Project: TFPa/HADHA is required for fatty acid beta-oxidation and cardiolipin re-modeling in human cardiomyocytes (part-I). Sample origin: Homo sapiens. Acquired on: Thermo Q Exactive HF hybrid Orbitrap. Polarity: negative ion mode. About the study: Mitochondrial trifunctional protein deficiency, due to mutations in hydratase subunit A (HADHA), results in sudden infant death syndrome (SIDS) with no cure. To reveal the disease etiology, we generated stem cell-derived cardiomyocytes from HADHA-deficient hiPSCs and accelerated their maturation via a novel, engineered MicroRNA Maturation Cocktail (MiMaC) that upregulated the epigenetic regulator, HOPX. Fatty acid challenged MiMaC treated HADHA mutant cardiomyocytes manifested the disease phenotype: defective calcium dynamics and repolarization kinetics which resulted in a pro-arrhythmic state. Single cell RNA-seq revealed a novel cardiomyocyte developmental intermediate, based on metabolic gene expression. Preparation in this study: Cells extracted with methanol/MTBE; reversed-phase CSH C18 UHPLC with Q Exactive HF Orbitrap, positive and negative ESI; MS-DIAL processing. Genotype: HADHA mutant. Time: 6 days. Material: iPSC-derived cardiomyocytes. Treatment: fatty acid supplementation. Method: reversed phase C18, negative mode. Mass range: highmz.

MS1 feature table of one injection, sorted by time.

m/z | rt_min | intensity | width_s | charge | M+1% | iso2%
1363.9472 | 5.89 | 4.6e4 | 4 | 1 | 90 | -
1274.8856 | 5.89 | 4.5e4 | 4 | - | - | -
1400.0896 | 5.89 | 4.1e4 | 3 | 1 | 38 | -
1466.0937 | 5.89 | 3.9e4 | 5 | 1 | 112 | -
1551.1993 | 5.89 | 3.3e4 | 3 | 1 | 48 | -
1288.0751 | 5.89 | 3.2e4 | 4 | - | - | -
1276.8868 | 5.89 | 2.9e4 | 3 | - | - | -
1694.2354 | 5.89 | 2.0e4 | 3 | - | - | -
1670.2308 | 5.89 | 1.9e4 | 3 | - | - | -
1352.8660 | 5.89 | 1.8e4 | 3 | - | - | -
1318.8521 | 5.89 | 1.8e4 | 4 | - | - | -
1290.8284 | 5.89 | 1.5e4 | 2 | - | - | -
1286.8411 | 5.89 | 1.5e4 | 3 | - | - | -
1382.8617 | 5.89 | 1.5e4 | 3 | - | - | -
1389.9655 | 5.90 | 1.8e4 | 4 | 1 | 65 | -
1631.1433 | 5.90 | 1.8e4 | 2 | - | - | -
1626.0730 | 5.90 | 1.5e4 | 3 | - | - | -
1580.1528 | 5.90 | 8.0e4 | 3 | - | - | -
1373.0824 | 5.90 | 4.9e4 | 4 | 1 | 82 | -
1644.1488 | 5.90 | 4.9e4 | 3 | 1 | 122 | 77
1561.2114 | 5.90 | 4.8e4 | 3 | - | - | -
1614.1855 | 5.90 | 4.0e4 | 4 | 1 | 108 | -
1617.1977 | 5.90 | 3.5e4 | 2 | - | - | -
1213.7664 | 5.90 | 3.5e4 | 9 | 1 | 88 | -
1489.1854 | 5.90 | 3.4e4 | 1 | - | - | -
1484.1218 | 5.90 | 2.6e4 | 2 | - | - | -
1576.1010 | 5.90 | 2.2e4 | 2 | - | - | -
1423.0987 | 5.90 | 2.2e4 | 4 | 1 | 87 | 54
1225.8608 | 5.90 | 1.9e4 | 3 | - | - | -
1216.7822 | 5.90 | 1.7e4 | 5 | - | - | -
1445.1217 | 5.90 | 1.6e4 | 3 | - | - | -
1671.1640 | 5.91 | 2.3e4 | 3 | - | - | -
1695.2394 | 5.91 | 1.9e4 | 4 | - | - | -
1630.1428 | 5.91 | 1.8e4 | 3 | - | - | -
1581.1604 | 5.92 | 7.1e4 | 3 | - | - | -
1572.1359 | 5.92 | 1.2e5 | 4 | 1 | 91 | 48
1413.8843 | 5.92 | 9.7e4 | 4 | 1 | 96 | 38
1301.0876 | 5.92 | 8.0e4 | 3 | - | - | -
1568.0995 | 5.92 | 5.4e4 | 4 | 1 | 90 | -
1682.2323 | 5.92 | 5.0e4 | 3 | 1 | 122 | 70
